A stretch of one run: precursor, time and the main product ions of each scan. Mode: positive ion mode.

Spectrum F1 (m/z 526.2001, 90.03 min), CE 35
168.9225 [11], 189.2067 [13], 215.0828 [12], 221.2416 [11], 235.2276 [13], 262.0898 [10], 264.0439 [10], 276.1537 [12], 327.0764 [16], 346.1960 [16], 351.2211 [15], 354.4001 [21], 355.2028 [21], 365.2477 [10], 366.1733 [10], 435.3447 [13], 466.3212 [28], 477.3296 [13], 491.1183 [21], 507.4653 [100], 508.3922 [77], 509.3725 [16]

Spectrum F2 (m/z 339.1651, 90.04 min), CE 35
103.0111 [5], 150.9921 [6], 162.9741 [4], 171.0233 [4], 182.9895 [4], 191.2151 [4], 193.1264 [4], 203.1379 [6], 208.9093 [4], 240.2096 [4], 241.1577 [6], 251.1302 [7], 265.1467 [7], 279.2172 [11], 281.2502 [8], 285.1167 [5], 293.2146 [8], 296.3372 [5], 297.0429 [12], 303.2731 [26], 320.2926 [24], 321.3249 [100]

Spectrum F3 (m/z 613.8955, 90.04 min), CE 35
179.1667 [39], 261.9570 [35], 297.0938 [47], 309.0478 [52], 336.9708 [37], 351.1909 [51], 407.3200 [45], 409.2921 [73], 413.2940 [36], 427.2908 [37], 428.3204 [37], 445.3102 [65], 457.3668 [40], 481.2198 [39], 553.3235 [72], 564.0938 [34], 569.4699 [49], 577.3397 [63], 578.4577 [99], 581.5740 [42], 595.3729 [93], 596.1954 [100]

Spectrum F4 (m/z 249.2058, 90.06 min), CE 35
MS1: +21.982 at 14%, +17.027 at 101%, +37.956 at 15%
100.9064 [6], 114.9819 [38], 116.9716 [9], 122.0267 [3], 123.1195 [2], 132.8800 [2], 150.9897 [3], 173.0322 [100], 174.9713 [11], 189.0038 [4], 190.9831 [4], 192.9998 [3], 202.9032 [2], 207.1745 [4], 220.9764 [4], 231.0346 [11], 234.1584 [2]

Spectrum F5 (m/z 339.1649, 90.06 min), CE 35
108.8427 [4], 123.0081 [4], 136.9554 [6], 147.0993 [9], 156.9433 [4], 163.1612 [4], 171.0658 [6], 177.0969 [5], 197.1259 [4], 203.2001 [4], 205.1656 [5], 221.1002 [4], 241.0836 [5], 252.9789 [4], 254.2892 [7], 279.0370 [11], 281.2395 [11], 293.1968 [11], 297.1879 [7], 311.2708 [7], 320.2495 [28], 321.2274 [100]

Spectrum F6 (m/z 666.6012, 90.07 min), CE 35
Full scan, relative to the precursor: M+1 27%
193.7855 [4], 198.7941 [7], 223.1957 [5], 390.4100 [4], 403.3167 [5], 409.3887 [4], 475.5663 [6], 478.4897 [5], 491.2948 [5], 502.5024 [4], 506.3993 [4], 509.3075 [5], 533.5485 [5], 550.4810 [4], 581.7363 [4], 593.0546 [7], 610.4810 [15], 630.5856 [9], 631.3947 [8], 636.2653 [7], 638.6313 [5], 648.3489 [100]

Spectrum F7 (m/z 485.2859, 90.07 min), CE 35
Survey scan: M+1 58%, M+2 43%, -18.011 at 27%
194.9584 [15], 253.0471 [13], 279.1989 [11], 283.2482 [16], 297.2433 [16], 301.2865 [11], 320.2191 [16], 350.2817 [15], 362.1660 [12], 363.2591 [13], 381.1390 [19], 397.1918 [15], 409.0600 [22], 411.2163 [25], 424.4404 [25], 425.3083 [13], 427.4033 [12], 441.3051 [23], 442.9213 [17], 453.2003 [14], 467.2881 [86], 468.2265 [100]

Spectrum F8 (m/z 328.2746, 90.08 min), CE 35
129.0431 [3], 214.1920 [4], 228.1768 [6], 249.0177 [3], 250.1373 [4], 281.7061 [4], 292.1269 [5], 297.3019 [4], 300.3370 [2], 309.2021 [6], 310.2497 [100], 311.1923 [5]

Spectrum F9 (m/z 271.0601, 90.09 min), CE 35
119.0863 [2], 145.0335 [2], 152.9564 [14], 203.0761 [100], 211.0649 [3], 215.0239 [4], 225.0644 [2], 229.0768 [6], 243.1624 [3], 252.2090 [6], 253.0586 [9]

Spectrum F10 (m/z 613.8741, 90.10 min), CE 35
265.3148 [22], 285.1630 [15], 336.9327 [18], 367.2785 [45], 383.3055 [20], 396.9492 [23], 409.4631 [47], 423.3249 [45], 433.3910 [23], 469.1751 [21], 478.0322 [15], 479.8777 [20], 483.2636 [21], 493.4982 [18], 495.0220 [17], 539.3027 [15], 553.3078 [17], 569.6190 [32], 578.4294 [15], 581.4454 [15], 595.4609 [100], 596.5930 [26]

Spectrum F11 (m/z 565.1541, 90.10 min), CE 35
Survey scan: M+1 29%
271.1196 [100], 309.2306 [3], 327.1884 [5], 403.3008 [5], 433.0459 [47], 505.4214 [4], 546.5331 [4], 547.3132 [7]

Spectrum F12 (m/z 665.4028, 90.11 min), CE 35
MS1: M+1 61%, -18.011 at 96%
271.2266 [8], 311.2598 [6], 359.4099 [6], 363.4310 [13], 395.0862 [8], 399.3552 [7], 403.0669 [6], 435.2727 [7], 447.3007 [8], 491.1369 [6], 503.0958 [7], 534.4711 [8], 551.6996 [6], 577.4387 [7], 591.3911 [21], 603.6041 [8], 609.2839 [6], 629.1404 [18], 633.4584 [7], 646.2521 [16], 647.2880 [100], 648.3365 [9]

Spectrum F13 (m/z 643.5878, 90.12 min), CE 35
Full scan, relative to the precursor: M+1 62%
197.2271 [11], 307.0779 [15], 309.0239 [18], 311.1910 [12], 355.3738 [17], 413.3376 [22], 439.2439 [14], 443.2868 [12], 455.4366 [19], 471.8188 [21], 484.9586 [14], 513.0709 [14], 525.3034 [13], 531.9473 [12], 553.5856 [12], 555.2766 [18], 569.3118 [42], 589.9905 [17], 597.0217 [12], 597.7546 [15], 611.7794 [19], 625.4255 [100]

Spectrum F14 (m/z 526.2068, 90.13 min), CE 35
177.1572 [30], 186.1476 [19], 250.1763 [19], 323.0884 [29], 326.2020 [22], 327.0833 [32], 344.3446 [20], 353.1855 [37], 354.2620 [23], 365.2773 [41], 393.3410 [27], 423.2653 [19], 464.3981 [20], 468.3846 [45], 477.2287 [23], 481.4717 [19], 495.2623 [18], 507.4008 [55], 508.2161 [100], 508.9354 [33], 509.6014 [17], 526.2010 [20]

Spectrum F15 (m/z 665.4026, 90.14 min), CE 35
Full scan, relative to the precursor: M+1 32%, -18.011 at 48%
209.2546 [14], 377.3831 [16], 451.2116 [9], 461.6503 [9], 467.3237 [10], 470.9663 [12], 477.3786 [19], 491.4847 [10], 493.2264 [12], 501.5404 [12], 535.2435 [13], 591.6122 [13], 604.4850 [9], 605.5299 [22], 607.2524 [10], 608.2308 [23], 609.3725 [10], 611.7941 [12], 629.7574 [11], 634.7905 [11], 647.0416 [100], 647.6606 [100]

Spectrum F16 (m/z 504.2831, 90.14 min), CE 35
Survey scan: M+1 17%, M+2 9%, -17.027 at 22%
228.1586 [6], 301.1442 [26], 317.3105 [6], 321.1889 [9], 335.2179 [11], 339.1660 [7], 353.3686 [13], 357.1967 [12], 375.3159 [7], 387.1980 [8], 391.3570 [9], 397.7596 [45], 410.9868 [6], 417.3889 [10], 431.4036 [23], 433.3940 [9], 441.8129 [9], 442.8939 [14], 445.4769 [14], 447.1418 [29], 486.4642 [20], 487.4663 [100]

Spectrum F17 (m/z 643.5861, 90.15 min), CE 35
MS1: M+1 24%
251.1392 [16], 307.7482 [18], 355.4209 [15], 365.1034 [23], 368.9483 [20], 397.3616 [21], 410.9766 [30], 425.4857 [17], 426.9230 [22], 437.1517 [14], 453.7787 [38], 484.2699 [19], 513.4870 [66], 527.3737 [22], 530.7286 [18], 569.1295 [30], 583.1423 [31], 593.5491 [24], 607.1860 [47], 611.3051 [40], 623.3810 [15], 625.3325 [100]

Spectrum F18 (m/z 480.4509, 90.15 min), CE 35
209.0383 [27], 229.1515 [26], 244.0561 [15], 252.1721 [29], 307.3268 [15], 337.3216 [12], 339.2506 [20], 341.2248 [14], 343.1844 [21], 346.1111 [30], 352.4367 [16], 388.1584 [14], 402.4405 [15], 422.4815 [64], 424.7153 [24], 427.3166 [18], 435.2973 [22], 436.4663 [12], 444.0805 [29], 456.8001 [28], 462.1633 [100], 463.2850 [45]

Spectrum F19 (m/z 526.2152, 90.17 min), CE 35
267.0601 [13], 271.3376 [18], 283.2357 [13], 294.2042 [14], 313.2532 [12], 321.2827 [12], 348.9518 [16], 351.2286 [25], 354.2032 [16], 379.0124 [15], 391.3738 [17], 409.2659 [27], 452.3224 [16], 465.1819 [19], 466.3613 [24], 467.1868 [17], 468.2909 [11], 480.1801 [22], 506.1192 [13], 507.3565 [57], 508.3325 [100], 509.5300 [21]

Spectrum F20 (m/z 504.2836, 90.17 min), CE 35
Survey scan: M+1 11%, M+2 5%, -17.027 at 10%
251.1261 [6], 301.1120 [14], 324.8568 [7], 339.3856 [11], 340.0261 [6], 356.9853 [5], 377.3558 [8], 387.3368 [7], 397.0030 [23], 398.0598 [67], 399.0856 [8], 405.3757 [12], 417.2490 [13], 446.2940 [6], 447.3862 [11], 459.1246 [6], 461.1589 [10], 469.3447 [19], 470.0154 [20], 486.8432 [31], 487.4933 [100], 488.2396 [10]

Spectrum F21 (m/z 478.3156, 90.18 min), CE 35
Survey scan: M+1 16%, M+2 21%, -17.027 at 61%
162.8571 [9], 170.1571 [11], 262.3274 [19], 267.0712 [14], 289.0213 [12], 295.2105 [9], 296.0782 [20], 322.3095 [7], 328.2076 [25], 349.3286 [13], 365.0024 [14], 394.4044 [18], 404.3406 [13], 419.4555 [18], 420.2304 [19], 429.2709 [9], 432.4612 [19], 434.3540 [13], 443.4332 [7], 459.3347 [14], 460.6952 [100], 461.7155 [14]

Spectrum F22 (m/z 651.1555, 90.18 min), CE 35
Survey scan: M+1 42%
271.0311 [100], 272.1435 [82], 313.2014 [3], 327.1020 [2], 330.0123 [2], 335.1012 [2], 355.8275 [2], 400.9124 [3], 434.1113 [3], 476.0649 [5], 517.9266 [2], 519.2539 [26], 520.1318 [83], 566.1675 [10], 591.5118 [3], 605.8423 [4], 633.3704 [10], 634.5661 [5]

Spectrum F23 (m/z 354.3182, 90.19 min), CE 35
129.0774 [2], 278.2028 [2], 280.3032 [3], 291.0980 [2], 295.3103 [3], 313.2408 [100], 326.2633 [4], 331.1689 [28], 336.2129 [76], 337.3140 [3], 339.1450 [2]

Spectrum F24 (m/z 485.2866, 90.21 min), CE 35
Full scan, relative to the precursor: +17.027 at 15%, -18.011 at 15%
166.9509 [6], 191.1229 [6], 198.1600 [9], 224.9800 [6], 232.8817 [7], 235.1109 [15], 237.1311 [7], 251.1852 [6], 274.3031 [11], 295.1883 [6], 296.8955 [14], 307.2808 [8], 320.3567 [12], 353.3077 [8], 364.7304 [8], 389.1489 [10], 397.1606 [6], 425.4159 [14], 441.4120 [11], 454.2591 [11], 467.2640 [100], 468.3499 [73]

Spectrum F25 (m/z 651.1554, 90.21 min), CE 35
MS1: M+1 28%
208.9017 [3], 271.0573 [100], 272.0542 [92], 314.2327 [2], 365.3543 [2], 367.0300 [3], 367.9191 [3], 404.1020 [2], 432.8530 [4], 434.0648 [6], 447.5173 [2], 476.1030 [6], 501.2410 [2], 502.2257 [4], 519.2854 [45], 520.2239 [81], 566.0277 [11], 591.1983 [7], 592.5209 [3], 633.4501 [11], 634.6041 [7]

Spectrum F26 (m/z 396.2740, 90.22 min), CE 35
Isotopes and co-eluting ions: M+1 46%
122.9801 [11], 124.9867 [6], 147.0113 [8], 165.8744 [8], 171.1289 [6], 189.1570 [5], 209.1874 [5], 223.0067 [10], 269.1941 [6], 277.1442 [14], 296.3498 [7], 301.1088 [5], 307.2380 [5], 311.2692 [7], 323.3688 [5], 337.7610 [14], 340.6738 [7], 350.9803 [5], 352.3817 [5], 361.3755 [14], 378.3519 [100], 379.0529 [48]

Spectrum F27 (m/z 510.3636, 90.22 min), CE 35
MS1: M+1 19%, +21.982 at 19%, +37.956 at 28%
173.1787 [25], 184.1367 [11], 193.0933 [17], 238.1295 [14], 256.0569 [19], 275.9453 [10], 379.3229 [40], 402.3792 [10], 419.2402 [42], 420.3101 [100], 434.0620 [14], 441.0604 [15], 443.5037 [11], 447.4466 [14], 448.3398 [20], 450.3732 [12], 452.2860 [11], 453.2418 [12], 458.9603 [12], 479.1846 [14], 492.4194 [75], 493.1830 [10]

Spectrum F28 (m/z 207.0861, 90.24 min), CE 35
68.9505 [9], 83.0775 [4], 88.9688 [15], 98.9238 [3], 111.0428 [9], 123.0554 [5], 128.8701 [23], 133.0122 [41], 145.0141 [27], 146.9092 [24], 149.0364 [10], 150.9742 [79], 160.9389 [4], 163.0308 [3], 165.0911 [5], 165.9803 [4], 174.9996 [7], 176.0786 [42], 177.1032 [23], 179.1311 [10], 188.9478 [100], 192.0454 [8]

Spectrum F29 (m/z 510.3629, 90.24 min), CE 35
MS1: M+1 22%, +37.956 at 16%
183.8623 [26], 209.1442 [11], 275.2398 [26], 322.2581 [10], 346.1727 [10], 349.8248 [20], 364.1828 [12], 367.1245 [14], 369.3570 [14], 404.1726 [11], 407.2894 [13], 419.2210 [92], 420.1970 [63], 421.1776 [17], 437.1337 [11], 448.3281 [10], 450.3682 [15], 467.1567 [12], 479.2739 [10], 492.3692 [100], 493.1245 [29], 496.3498 [31]

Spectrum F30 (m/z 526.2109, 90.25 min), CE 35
159.9210 [12], 193.0350 [31], 224.0204 [12], 308.7977 [12], 321.3149 [23], 327.3427 [17], 338.2601 [13], 341.6593 [13], 347.0721 [55], 364.9741 [13], 366.2702 [28], 389.1712 [23], 414.2560 [24], 441.2981 [23], 449.2584 [13], 464.1938 [15], 466.1246 [52], 467.3305 [24], 495.2457 [42], 507.4785 [57], 508.4009 [100], 509.4081 [14]

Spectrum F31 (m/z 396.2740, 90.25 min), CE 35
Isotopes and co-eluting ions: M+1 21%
147.0831 [13], 159.1758 [3], 163.1075 [4], 185.1535 [5], 257.2642 [5], 276.3004 [3], 277.3162 [8], 281.9900 [3], 284.3551 [4], 287.9700 [3], 305.2065 [5], 336.3786 [7], 338.2762 [12], 346.9524 [7], 350.1108 [6], 352.2910 [7], 354.1459 [5], 360.4196 [3], 364.4355 [3], 378.3469 [100], 379.1826 [25], 384.9381 [3]

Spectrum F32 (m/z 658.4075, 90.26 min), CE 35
378.2986 [4], 517.4598 [100], 560.4053 [3], 605.3813 [2], 640.5331 [81]

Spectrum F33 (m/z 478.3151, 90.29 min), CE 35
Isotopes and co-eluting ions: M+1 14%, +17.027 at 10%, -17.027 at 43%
184.0914 [14], 197.9863 [8], 230.2209 [11], 297.1472 [11], 304.2568 [8], 328.1994 [31], 330.1551 [7], 331.8987 [20], 337.2053 [10], 404.3979 [15], 406.2109 [14], 418.5060 [16], 420.2861 [19], 428.9116 [12], 431.1011 [9], 432.5009 [10], 435.1842 [13], 437.2746 [10], 442.6972 [20], 460.3285 [100], 461.1931 [13], 462.3499 [7]

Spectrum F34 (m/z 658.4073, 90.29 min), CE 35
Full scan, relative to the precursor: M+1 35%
255.1283 [2], 378.2291 [4], 396.0835 [2], 517.3353 [100], 560.5383 [4], 639.8040 [2], 640.4523 [83], 641.3593 [3]

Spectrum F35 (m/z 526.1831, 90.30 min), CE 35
148.8572 [22], 243.0445 [32], 251.2314 [27], 283.2786 [43], 309.1129 [23], 351.1418 [40], 363.1381 [18], 382.3289 [21], 403.1725 [20], 407.3956 [16], 438.4041 [25], 448.4083 [18], 463.2823 [18], 466.3893 [24], 467.4002 [23], 475.7212 [20], 477.2169 [25], 480.2221 [42], 484.8511 [32], 507.7332 [74], 508.4386 [100], 509.4003 [38]

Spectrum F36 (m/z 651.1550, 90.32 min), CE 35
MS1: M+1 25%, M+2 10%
271.0168 [100], 433.1287 [5], 475.0875 [4], 519.1781 [65], 565.2440 [6]

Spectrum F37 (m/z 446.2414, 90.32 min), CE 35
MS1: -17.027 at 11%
148.9684 [13], 152.9061 [10], 184.1899 [12], 255.1542 [15], 256.1174 [32], 265.2748 [11], 305.3544 [14], 314.0245 [17], 317.7105 [19], 339.1595 [32], 357.1580 [40], 371.9352 [25], 379.3194 [18], 381.2430 [20], 396.7376 [12], 400.3839 [23], 410.4100 [15], 413.0520 [17], 415.2447 [13], 428.4071 [71], 429.2345 [27], 429.8964 [100]

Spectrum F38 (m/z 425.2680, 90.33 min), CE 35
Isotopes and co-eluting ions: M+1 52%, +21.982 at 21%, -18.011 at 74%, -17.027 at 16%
210.8537 [10], 221.1259 [10], 237.1860 [13], 253.2567 [14], 255.1140 [8], 277.1973 [7], 279.0814 [8], 281.3502 [7], 287.2808 [7], 291.2668 [10], 295.2371 [7], 307.1215 [7], 327.2627 [9], 337.3734 [11], 351.3545 [15], 365.0771 [10], 379.4148 [22], 380.9507 [10], 395.1771 [13], 398.0128 [7], 406.2185 [10], 407.2104 [100]

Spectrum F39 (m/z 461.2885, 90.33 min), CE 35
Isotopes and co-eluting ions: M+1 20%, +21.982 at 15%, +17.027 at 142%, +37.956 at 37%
181.9503 [11], 193.0410 [49], 206.9262 [36], 225.1883 [22], 243.2087 [10], 251.3065 [9], 255.2207 [15], 271.0098 [17], 279.1644 [28], 297.0580 [17], 313.0642 [19], 333.2525 [10], 351.2050 [16], 369.4167 [36], 375.2062 [9], 379.0450 [8], 387.2755 [30], 403.4034 [14], 405.2228 [15], 415.0372 [8], 443.4263 [100], 444.5346 [12]

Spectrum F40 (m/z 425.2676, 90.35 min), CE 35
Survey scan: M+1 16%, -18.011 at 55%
237.2226 [8], 240.7980 [8], 253.1570 [13], 277.2158 [9], 281.3281 [15], 291.1152 [14], 293.3062 [10], 305.2850 [9], 307.2753 [11], 323.1597 [16], 337.2675 [17], 341.1798 [9], 349.2861 [11], 351.3492 [9], 365.3874 [24], 367.1523 [17], 379.2515 [10], 381.3100 [17], 391.4027 [7], 406.4377 [24], 407.3082 [100], 415.9119 [7]

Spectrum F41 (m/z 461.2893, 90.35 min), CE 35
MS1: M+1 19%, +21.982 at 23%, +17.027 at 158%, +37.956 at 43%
147.1356 [30], 176.9444 [18], 189.0907 [12], 193.0651 [100], 207.1002 [25], 255.2600 [15], 257.1778 [17], 269.2560 [28], 279.2443 [45], 285.1124 [25], 297.3544 [24], 313.1349 [13], 349.2290 [12], 351.2786 [11], 369.3134 [61], 383.2147 [13], 401.3277 [17], 403.3633 [34], 405.2722 [23], 413.4859 [24], 442.7132 [18], 443.3826 [99]

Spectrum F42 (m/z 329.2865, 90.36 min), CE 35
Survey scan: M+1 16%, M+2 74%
97.0158 [3], 137.1294 [3], 143.1382 [2], 175.0573 [7], 176.8627 [2], 181.1380 [3], 183.0230 [3], 213.1911 [3], 215.1353 [4], 251.0748 [9], 252.9695 [15], 255.1862 [9], 265.2329 [3], 273.0453 [3], 287.1507 [3], 288.0436 [2], 293.3430 [5], 297.2572 [4], 309.2942 [3], 311.1682 [100], 312.2638 [6], 314.2120 [2]

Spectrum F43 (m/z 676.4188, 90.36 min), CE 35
281.3275 [23], 315.2759 [15], 339.2626 [14], 351.1332 [20], 379.9196 [18], 398.2653 [20], 449.7288 [16], 504.4049 [55], 514.5495 [14], 516.2014 [13], 549.1269 [16], 555.6629 [14], 577.3183 [33], 590.9319 [22], 592.7305 [21], 598.4075 [27], 614.4758 [32], 616.4737 [31], 617.4063 [26], 631.2433 [26], 657.3060 [22], 658.3072 [100]

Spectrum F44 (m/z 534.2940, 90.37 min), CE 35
209.1633 [6], 220.9739 [5], 237.1433 [12], 249.1582 [7], 253.1189 [15], 281.0153 [32], 309.0932 [9], 324.9578 [14], 337.0844 [5], 368.7412 [23], 392.2802 [5], 409.0970 [11], 413.0098 [8], 426.8636 [28], 459.4141 [5], 460.4960 [10], 497.5190 [12], 498.1390 [10], 498.7465 [100], 499.5289 [6], 515.7431 [11], 516.3841 [31]

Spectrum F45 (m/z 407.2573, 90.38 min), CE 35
154.9103 [25], 156.9704 [28], 169.0904 [21], 197.1447 [20], 209.1036 [22], 211.1377 [34], 221.2194 [32], 233.0849 [32], 235.1867 [26], 239.1674 [56], 275.1778 [32], 297.1611 [24], 298.1675 [61], 299.1616 [27], 305.2979 [29], 307.1300 [29], 331.3400 [30], 347.0654 [27], 349.3915 [38], 365.2709 [22], 379.3580 [20], 389.4105 [100]

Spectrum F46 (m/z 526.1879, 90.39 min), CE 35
202.9497 [10], 224.7521 [14], 309.2704 [10], 331.1146 [9], 337.1423 [18], 367.2931 [13], 368.3508 [17], 372.9374 [26], 406.1687 [10], 411.3875 [11], 428.6754 [11], 445.4703 [10], 461.0356 [9], 463.3807 [10], 466.4180 [29], 477.3837 [12], 489.3610 [13], 491.4091 [11], 502.5757 [9], 507.2757 [100], 508.4273 [62], 524.6468 [15]

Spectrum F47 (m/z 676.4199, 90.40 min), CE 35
227.0409 [50], 243.0216 [58], 334.3088 [52], 409.3984 [77], 430.4389 [46], 442.3967 [48], 447.5161 [55], 489.4149 [61], 491.5576 [88], 531.5226 [53], 547.4961 [47], 560.6664 [68], 583.0095 [46], 600.1664 [52], 618.8148 [66], 629.7701 [62], 640.1348 [73], 641.0584 [45], 644.1955 [75], 657.2198 [74], 658.5385 [100], 659.2411 [47]

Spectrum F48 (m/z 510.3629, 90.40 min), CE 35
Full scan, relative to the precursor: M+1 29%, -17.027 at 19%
191.0691 [13], 196.9349 [12], 214.9049 [17], 222.0481 [26], 239.1382 [19], 265.1014 [28], 266.2529 [14], 267.1131 [31], 307.1260 [14], 327.1387 [28], 361.4219 [16], 365.3718 [39], 367.1713 [30], 397.4263 [29], 407.3752 [12], 419.4904 [14], 436.5010 [14], 451.0041 [52], 453.3397 [26], 455.1413 [16], 467.2822 [33], 493.4571 [100]

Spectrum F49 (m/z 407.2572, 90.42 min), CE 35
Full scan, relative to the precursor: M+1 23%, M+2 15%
181.0885 [20], 195.0114 [20], 209.2162 [19], 211.1911 [31], 221.1555 [33], 223.2769 [18], 233.0712 [23], 239.2400 [52], 247.0712 [25], 265.1985 [19], 275.0935 [42], 287.1315 [22], 289.2739 [21], 298.2292 [64], 299.2159 [22], 301.2206 [23], 305.2231 [22], 307.2461 [37], 349.1229 [37], 365.1926 [20], 379.1482 [22], 389.2835 [100]

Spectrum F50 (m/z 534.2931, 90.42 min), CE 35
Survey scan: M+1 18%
208.9833 [8], 253.0029 [11], 256.1205 [3], 280.9276 [56], 296.9037 [7], 309.0161 [5], 324.8998 [11], 336.9520 [4], 404.4164 [4], 410.7806 [6], 426.6841 [9], 445.7006 [4], 456.7997 [9], 465.4915 [4], 475.4456 [8], 487.3467 [4], 490.0352 [4], 491.4465 [4], 498.6978 [100], 515.6281 [23], 516.4338 [40], 517.3859 [4]

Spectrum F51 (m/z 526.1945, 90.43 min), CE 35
176.9592 [22], 192.8111 [14], 227.1987 [17], 268.0728 [23], 310.2213 [17], 311.0656 [18], 321.3301 [36], 328.2332 [13], 359.1957 [20], 395.3605 [23], 411.9202 [14], 434.4608 [42], 441.1448 [20], 448.3384 [36], 467.4218 [24], 477.3047 [24], 483.0273 [18], 491.2991 [17], 494.9962 [22], 507.7557 [100], 508.4769 [32], 509.2573 [13]

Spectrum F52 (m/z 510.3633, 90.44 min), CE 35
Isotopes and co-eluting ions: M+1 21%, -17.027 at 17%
208.9140 [13], 251.2114 [20], 281.0978 [14], 285.2997 [18], 307.3134 [21], 319.3579 [12], 323.2708 [31], 337.1522 [41], 365.2515 [13], 381.4547 [26], 407.3195 [14], 411.1118 [35], 423.3455 [45], 425.2275 [17], 439.4291 [14], 451.4858 [36], 452.9034 [19], 457.2293 [12], 465.3602 [18], 475.4451 [13], 481.3135 [18], 493.3192 [100]

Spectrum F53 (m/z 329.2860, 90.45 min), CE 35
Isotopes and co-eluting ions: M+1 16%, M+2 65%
118.9605 [3], 135.0027 [4], 136.8984 [3], 148.9693 [3], 163.0316 [3], 174.8372 [7], 183.1263 [7], 197.0559 [3], 213.1498 [6], 215.1694 [3], 250.2369 [3], 250.8847 [8], 252.9763 [15], 255.1839 [4], 269.1472 [5], 271.2894 [3], 281.0709 [3], 283.2671 [6], 293.0643 [10], 297.2440 [10], 311.2946 [100], 312.2725 [3]

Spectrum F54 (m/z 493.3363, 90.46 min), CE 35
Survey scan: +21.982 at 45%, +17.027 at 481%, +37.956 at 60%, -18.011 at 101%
219.2007 [6], 275.2624 [6], 301.1866 [11], 307.3047 [9], 359.2464 [11], 361.0359 [6], 389.1721 [7], 405.3788 [24], 411.7986 [12], 415.3697 [15], 419.1797 [22], 425.8006 [8], 429.5107 [7], 431.3731 [6], 433.3557 [30], 435.4101 [42], 449.3703 [20], 452.1447 [15], 457.5416 [14], 458.3271 [14], 461.1725 [11], 475.3370 [100]

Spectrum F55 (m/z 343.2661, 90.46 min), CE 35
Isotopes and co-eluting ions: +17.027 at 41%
123.0094 [4], 247.1582 [2], 249.2703 [3], 301.0592 [5], 307.2413 [4], 325.2600 [100]

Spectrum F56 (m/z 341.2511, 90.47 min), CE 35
121.1009 [3], 143.0229 [3], 247.1512 [4], 305.1832 [7], 313.0253 [2], 323.3173 [100], 325.1317 [2]

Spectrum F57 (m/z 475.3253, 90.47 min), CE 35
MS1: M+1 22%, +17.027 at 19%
201.1169 [2], 239.1019 [5], 271.1248 [15], 313.3772 [100], 341.1936 [9], 345.2534 [2], 355.3191 [3], 371.3268 [3], 383.1957 [5], 385.0876 [2], 401.1070 [4], 417.4581 [3], 419.1321 [2], 439.8910 [3], 457.2299 [36]

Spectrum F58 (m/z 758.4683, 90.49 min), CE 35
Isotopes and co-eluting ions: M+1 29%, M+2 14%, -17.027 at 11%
281.2695 [9], 332.2474 [11], 337.1552 [10], 369.2869 [9], 379.3591 [9], 395.2366 [8], 443.3011 [20], 461.3524 [100], 473.4094 [9], 479.3430 [12], 506.9720 [11], 511.4682 [17], 512.2198 [13], 529.4420 [40], 543.4948 [20], 547.3736 [18], 561.4573 [10], 605.5057 [24], 705.0888 [13], 722.6246 [13], 739.6548 [14], 740.5406 [13]

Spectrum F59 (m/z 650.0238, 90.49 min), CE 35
255.0938 [18], 307.1728 [14], 365.0741 [12], 367.3427 [15], 374.1908 [11], 379.2990 [16], 452.6710 [15], 467.2598 [17], 490.2043 [22], 533.2445 [26], 537.2537 [24], 558.7029 [13], 561.2896 [15], 575.3102 [16], 587.6842 [12], 589.6048 [29], 590.6264 [19], 592.2067 [17], 599.0381 [12], 613.9866 [16], 631.3395 [100], 632.4084 [15]

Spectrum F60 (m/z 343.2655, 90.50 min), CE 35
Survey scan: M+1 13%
123.0571 [2], 181.0514 [2], 247.1420 [3], 249.1951 [4], 255.0731 [2], 301.3115 [3], 307.1483 [5], 325.2789 [100]

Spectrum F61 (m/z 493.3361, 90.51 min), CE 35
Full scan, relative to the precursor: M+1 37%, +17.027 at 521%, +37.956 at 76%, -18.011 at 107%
239.0994 [9], 270.1346 [9], 271.1738 [9], 285.0721 [10], 303.2838 [12], 333.3167 [10], 347.2795 [10], 351.1679 [12], 357.1942 [11], 395.3181 [9], 405.1609 [19], 409.3228 [19], 419.1787 [10], 424.4833 [11], 431.4717 [13], 433.1772 [31], 435.2739 [25], 437.4590 [10], 447.1449 [14], 452.1376 [8], 457.4948 [15], 475.2446 [100]

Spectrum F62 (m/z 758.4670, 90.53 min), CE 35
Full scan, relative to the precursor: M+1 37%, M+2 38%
229.1508 [9], 281.2050 [10], 293.3596 [9], 329.3601 [9], 335.3195 [9], 369.3707 [26], 443.3408 [12], 461.4847 [100], 479.2599 [11], 516.6055 [14], 529.1680 [24], 537.0687 [8], 543.4464 [23], 547.5739 [23], 561.4172 [25], 571.3254 [22], 699.3495 [11], 705.1006 [16], 722.5645 [12], 730.2906 [18], 740.1119 [40], 741.0604 [37]

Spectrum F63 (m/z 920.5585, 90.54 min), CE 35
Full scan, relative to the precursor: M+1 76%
355.0954 [26], 398.1401 [58], 449.0924 [22], 492.6662 [35], 502.3185 [44], 516.9095 [42], 540.5521 [33], 547.2495 [100], 561.4568 [27], 596.3552 [77], 639.6991 [33], 648.5887 [90], 650.7877 [49], 714.4203 [24], 729.5550 [29], 758.5452 [48], 787.3179 [39], 808.6526 [35], 860.7141 [69]

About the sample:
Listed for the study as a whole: Petroselinum crispum, blank sample
Mass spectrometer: LTQ-FT (Thermo Fisher Scientific)
This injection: tissue: shoot; organism: Petroselinum crispum; cultivar: Paramount
Title: LC-MS analysis of parsley
Accession: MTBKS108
